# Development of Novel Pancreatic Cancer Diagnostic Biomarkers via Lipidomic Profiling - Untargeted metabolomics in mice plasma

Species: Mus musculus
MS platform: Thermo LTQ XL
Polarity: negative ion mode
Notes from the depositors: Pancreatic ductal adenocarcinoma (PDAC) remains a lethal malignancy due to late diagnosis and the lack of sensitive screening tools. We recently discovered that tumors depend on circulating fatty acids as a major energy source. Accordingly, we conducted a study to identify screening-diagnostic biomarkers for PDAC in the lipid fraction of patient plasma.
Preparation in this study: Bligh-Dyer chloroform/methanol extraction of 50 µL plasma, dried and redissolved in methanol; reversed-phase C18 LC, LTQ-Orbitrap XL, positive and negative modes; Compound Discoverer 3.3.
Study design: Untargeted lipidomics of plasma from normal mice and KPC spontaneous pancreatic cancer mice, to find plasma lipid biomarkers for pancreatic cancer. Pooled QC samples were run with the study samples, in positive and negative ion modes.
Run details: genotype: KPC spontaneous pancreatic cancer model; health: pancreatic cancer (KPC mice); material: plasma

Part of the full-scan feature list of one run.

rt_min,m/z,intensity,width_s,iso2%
9.11,638.6,3.3e4,7,-
9.22,229.1,4.1e4,19,-
9.22,215.1,2.9e4,5,-
9.27,285.2,3.8e4,25,-
9.27,201.1,3.4e4,27,-
9.28,271.2,3.6e4,27,-
9.28,313.3,2.9e4,21,-
9.28,138.0,2.5e4,4,-
9.30,327.3,2.6e4,11,-
9.30,145.1,2.4e4,8,-
9.42,690.6,1.2e5,8,-
9.42,229.1,4.1e4,22,-
9.42,187.1,3.7e4,28,-
9.42,115.3,3.6e4,33,-
9.55,115.3,4.8e4,4,-
9.58,527.4,9.9e4,8,-
9.58,828.6,8.2e4,10,-
9.58,115.3,5.9e4,9,-
9.58,685.6,4.8e4,7,-
9.58,111.0,3.2e4,7,-
9.62,684.6,9.8e4,10,-
9.62,854.7,1.7e5,11,-
9.67,710.6,9.4e4,12,-
9.67,115.3,7.2e4,21,-
9.67,146.0,6.1e4,40,-
9.67,77.2,5.1e4,21,-
9.67,93.4,4.4e4,18,-
9.67,115.3,4.3e4,8,-
9.73,173.1,6.5e4,35,-
9.73,187.1,4.7e4,22,-
9.74,229.2,4.4e4,4,-
9.80,327.3,4.2e4,30,-
9.82,299.3,4.7e4,61,-
9.83,139.0,7.3e4,38,-
9.83,285.2,5.1e4,37,-
9.83,229.2,4.8e4,13,-
9.83,271.2,4.6e4,34,-
9.83,313.3,4.0e4,32,-
9.84,571.5,2.4e5,10,-
9.92,181.0,1.0e5,40,-
9.92,243.2,5.4e4,63,-
9.92,257.2,5.0e4,61,-
9.92,201.1,3.6e4,30,-
9.93,113.0,4.7e5,58,-
9.93,229.1,4.0e4,34,-
9.94,157.0,5.0e4,63,-
10.01,249.0,1.8e5,38,-
10.02,316.9,9.8e4,37,-
10.04,215.1,2.5e4,7,-
10.07,155.0,5.6e4,41,-
10.07,103.0,3.0e4,18,-
10.16,229.2,3.6e4,11,-
10.16,187.1,3.3e4,5,-
10.28,187.0,4.0e4,33,-
10.28,239.1,2.3e4,14,-
10.30,831.7,2.4e4,9,-
10.31,857.7,1.1e5,14,16
10.31,103.0,1.9e4,7,-
10.33,111.0,4.7e4,73,-
10.33,171.0,1.8e4,10,-
10.39,77.2,2.4e4,10,-
10.40,698.6,9.7e4,10,-
10.40,115.3,3.9e4,14,-
10.40,842.7,3.7e4,11,-
10.40,669.6,2.6e4,13,-
10.45,641.6,4.0e4,9,-
10.45,146.0,3.8e4,12,-
10.45,77.2,2.6e4,12,-
10.46,115.3,4.2e4,53,-
10.50,243.2,3.3e4,11,-
10.51,257.2,3.7e4,11,-
10.51,285.2,3.1e4,15,-
10.56,201.1,2.8e4,11,-
10.57,229.2,3.6e4,5,-
10.57,271.2,3.3e4,17,-
10.57,299.3,3.3e4,16,-
10.62,187.1,3.3e4,69,-
10.63,666.6,1.4e5,10,-
10.67,692.6,3.1e5,13,11
10.69,682.6,6.7e4,13,-
10.75,146.0,2.9e4,4,-
10.84,257.2,3.9e4,117,-
10.84,271.2,3.4e4,49,-
10.84,327.3,3.0e4,28,-
10.85,229.1,3.7e4,39,-
10.87,201.1,2.8e4,25,-
10.88,285.2,4.0e4,70,-
10.88,313.3,3.4e4,45,-
10.96,238.9,3.1e4,27,-
11.03,692.6,2.3e4,4,-
11.09,229.1,3.3e4,35,-
11.10,299.3,3.7e4,53,-
11.11,306.9,2.4e4,13,-
11.32,845.7,2.4e4,5,-
11.33,856.7,3.7e4,11,-
11.34,201.1,2.3e4,14,-
11.35,712.6,9.6e4,12,-
11.36,243.2,3.2e4,61,-
11.37,146.0,3.2e4,14,-
11.62,680.6,1.6e5,13,-
11.63,670.6,4.5e4,11,-
11.69,115.3,5.0e4,16,-
11.69,306.9,4.1e4,46,-
11.70,599.5,4.3e5,10,-
11.70,384.9,6.5e4,44,-
11.72,229.1,3.9e4,73,-
11.72,243.2,3.1e4,54,-
11.78,316.9,1.8e5,50,-
11.82,141.0,2.7e4,12,-
11.93,271.2,2.6e4,20,-
11.98,127.0,2.9e4,31,-
11.99,157.0,6.7e4,181,-
12.02,201.1,2.4e4,4,-
12.21,299.3,2.6e4,16,-
12.21,138.0,2.6e4,44,-
12.22,187.1,3.5e4,52,-
12.22,201.1,2.8e4,21,-
12.22,271.2,2.7e4,22,-
12.30,187.0,3.7e4,46,-
12.30,145.1,2.0e4,5,-
12.31,613.5,4.2e4,14,-
12.31,859.7,3.4e4,5,-
12.45,146.0,2.7e4,5,-
12.46,285.2,3.3e4,26,-
12.46,115.3,3.0e4,5,-
12.46,299.3,2.8e4,17,-
12.54,229.1,3.0e4,31,-
12.69,175.0,2.8e4,84,-
12.76,694.6,2.4e5,13,11
12.76,684.6,6.4e4,14,-
12.76,115.3,3.4e4,36,-
12.77,146.0,2.8e4,8,-
12.96,271.2,2.7e4,134,-
12.99,187.0,2.1e4,10,-
13.12,229.1,2.6e4,36,-
13.21,187.0,2.0e4,6,-
13.22,327.3,2.2e4,6,-
13.49,257.2,3.0e4,237,-
13.49,313.3,2.5e4,23,-
13.49,452.9,2.2e4,6,-
13.50,115.3,2.8e4,14,-
13.61,229.1,2.5e4,11,-
13.61,187.0,2.2e4,12,-
13.63,173.1,2.7e4,24,-
13.74,229.1,2.2e4,9,-
13.82,285.2,3.3e4,198,-
13.82,115.3,3.0e4,29,-
13.82,173.1,2.8e4,9,-
13.82,229.1,2.7e4,56,-
13.82,313.3,2.6e4,17,-
13.92,187.0,2.1e4,8,-
14.12,299.3,2.8e4,195,-
14.15,628.6,6.5e4,16,-
14.21,627.6,1.6e5,16,-
14.23,452.9,3.2e4,10,-
14.27,243.2,2.9e4,131,-
14.37,452.9,2.2e4,8,-
14.40,173.1,3.0e4,43,-
14.64,313.3,2.5e4,7,-
14.68,187.0,2.6e4,12,-
14.68,229.1,2.5e4,22,-
14.99,452.9,2.9e4,34,-
15.07,187.0,2.1e4,33,-
15.08,243.2,2.0e4,4,-
15.46,187.0,2.0e4,6,-
15.49,173.1,3.2e4,79,-
15.56,229.1,2.6e4,80,-
15.56,243.2,2.4e4,45,-
15.56,271.2,2.4e4,26,-
15.73,187.0,2.1e4,5,-
15.80,115.3,2.7e4,14,-
15.94,115.3,2.8e4,20,-
15.94,271.2,2.5e4,20,-
16.01,452.9,3.0e4,30,-
16.01,313.3,2.7e4,14,-
16.21,299.3,2.1e4,3,-
16.23,187.0,1.9e4,7,-
16.32,173.1,2.9e4,10,-
16.32,243.2,2.4e4,18,-
16.38,299.3,2.5e4,9,-
16.38,452.9,2.4e4,7,-
16.52,229.1,2.7e4,61,-
16.69,243.2,2.3e4,11,-
16.70,285.2,2.6e4,50,-
16.70,313.3,2.5e4,4,-
16.70,299.3,2.4e4,26,-
16.83,271.2,2.2e4,8,-
16.95,257.2,2.6e4,11,-
17.08,139.0,1.1e5,34,-
17.09,97.0,3.5e4,33,-
17.30,219.0,2.9e4,12,-
17.48,159.0,4.1e4,12,-
17.50,249.0,1.1e6,16,-
17.50,316.9,7.4e5,15,-
17.50,384.9,2.9e5,15,-
17.50,129.0,1.2e5,15,-
17.50,452.9,1.1e5,13,-
17.50,238.9,8.3e4,41,-
17.50,306.9,7.7e4,17,-
17.50,130.0,5.0e4,22,-
